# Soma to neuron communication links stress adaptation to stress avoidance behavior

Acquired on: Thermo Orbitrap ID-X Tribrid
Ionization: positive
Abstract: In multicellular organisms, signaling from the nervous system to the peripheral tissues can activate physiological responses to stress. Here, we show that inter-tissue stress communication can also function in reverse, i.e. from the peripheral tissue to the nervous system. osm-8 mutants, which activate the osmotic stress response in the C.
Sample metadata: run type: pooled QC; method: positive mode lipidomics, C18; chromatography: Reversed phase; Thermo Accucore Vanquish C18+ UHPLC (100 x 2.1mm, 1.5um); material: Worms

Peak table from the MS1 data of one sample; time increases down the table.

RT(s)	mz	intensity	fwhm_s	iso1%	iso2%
474	737.5114	1.5e5	6	-	-
477	710.4755	1.1e6	9	45	13
477	696.4834	5.8e5	9	47	-
477	1483.0036	3.2e5	8	85	49
477	827.0382	2.6e5	12	-	-
477	908.5395	1.6e5	14	-	-
478	814.5364	5.7e5	11	-	-
478	804.6162	4.7e5	11	47	-
478	816.0455	3.4e5	12	30	-
478	891.6563	2.8e5	14	53	-
478	842.5099	2.8e5	18	81	-
478	707.5696	2.8e5	6	42	-
478	921.6681	2.1e5	14	-	-
478	905.6732	2.1e5	14	61	-
478	1217.3176	2.1e5	8	163	-
480	815.5419	7.2e5	9	-	-
480	804.4751	2.6e5	11	-	-
481	804.6024	1.3e6	14	48	-
481	796.5351	3.1e5	12	54	-
481	804.6303	1.7e5	15	-	-
483	852.5523	3.8e5	12	-	-
483	888.6233	2.4e5	11	50	-
483	698.4763	2.0e5	12	68	-
484	804.5926	1.2e6	15	35	-
484	354.3729	2.6e5	8	-	-
486	1482.0517	4.5e5	6	84	38
486	813.5371	2.9e5	6	-	-
486	797.0366	2.4e5	9	67	-
486	853.6440	1.9e5	9	-	-
486	1179.8036	1.9e5	6	109	-
489	736.4915	6.3e5	8	42	-
491	786.5067	7.9e5	8	53	-
491	839.5546	6.8e5	8	46	-
491	812.5913	3.5e5	8	44	-
491	802.5962	3.2e5	15	51	-
492	776.5196	9.0e5	8	45	-
492	705.5543	4.9e5	9	51	-
492	436.2540	2.5e5	26	23	-
492	686.4752	2.5e5	9	45	-
492	478.3890	1.8e5	20	-	-
492	311.1854	1.5e5	88	-	-
494	836.5788	2.4e5	8	49	-
495	393.4091	2.6e5	8	-	-
495	439.4146	1.6e5	6	-	-
495	430.2799	1.6e5	18	-	-
497	435.3808	1.0e6	8	28	-
497	395.3883	7.1e5	8	21	-
497	436.3421	7.0e5	17	26	-
497	888.5594	5.1e5	8	59	-
497	796.5121	3.9e5	8	55	-
497	390.2486	3.7e5	23	-	-
497	420.2591	3.6e5	23	-	-
497	678.5068	3.4e5	9	37	-
497	309.3264	2.0e5	12	-	-
497	430.4254	1.7e5	8	-	-
497	335.3672	1.7e5	6	-	-
498	802.5355	1.6e6	14	53	-
498	823.6039	8.2e5	9	53	-
498	346.2224	4.1e5	24	-	-
498	724.4910	4.0e5	9	-	-
498	350.2173	3.1e5	21	-	-
498	402.2486	2.1e5	26	-	-
498	352.2329	1.9e5	18	-	-
500	764.5200	7.8e5	11	43	-
500	408.2591	2.8e5	18	-	-
500	448.2904	2.7e5	24	-	-
500	392.2643	2.3e5	18	-	-
500	462.3060	2.0e5	20	-	-
500	422.2748	1.9e5	17	-	-
500	301.1645	1.7e5	108	-	-
500	344.2067	1.7e5	44	-	-
500	257.1383	1.6e5	68	-	-
501	812.5200	3.6e5	9	61	-
501	718.6193	3.1e5	8	40	-
501	334.2224	2.6e5	21	-	-
501	464.2853	2.1e5	18	-	-
501	674.4751	2.0e5	8	-	-
501	427.3780	1.5e5	12	-	-
503	848.5910	2.6e5	8	-	-
503	432.2955	1.9e5	26	-	-
503	797.5442	1.8e5	8	-	-
504	774.5041	1.7e5	11	-	-
506	818.5695	1.6e6	9	55	16
506	752.5222	1.6e6	14	49	-
506	480.4774	4.3e5	8	-	-
507	447.3468	2.3e5	9	-	-
509	686.4752	5.8e5	8	52	-
509	830.5272	5.2e5	11	-	-
509	814.5956	4.0e5	9	52	-
509	830.6352	3.3e5	12	53	-
509	841.5589	2.5e5	11	147	-
509	1256.3413	2.0e5	6	110	-
509	830.6502	1.6e5	14	-	-
510	411.4196	6.2e5	8	28	-
510	917.6736	2.4e5	12	64	38
510	868.5253	2.4e5	14	57	33
510	947.6852	1.7e5	12	72	-
512	830.6101	7.7e5	12	48	-
512	1484.0689	1.9e5	14	103	-
512	830.4878	1.6e5	9	-	-
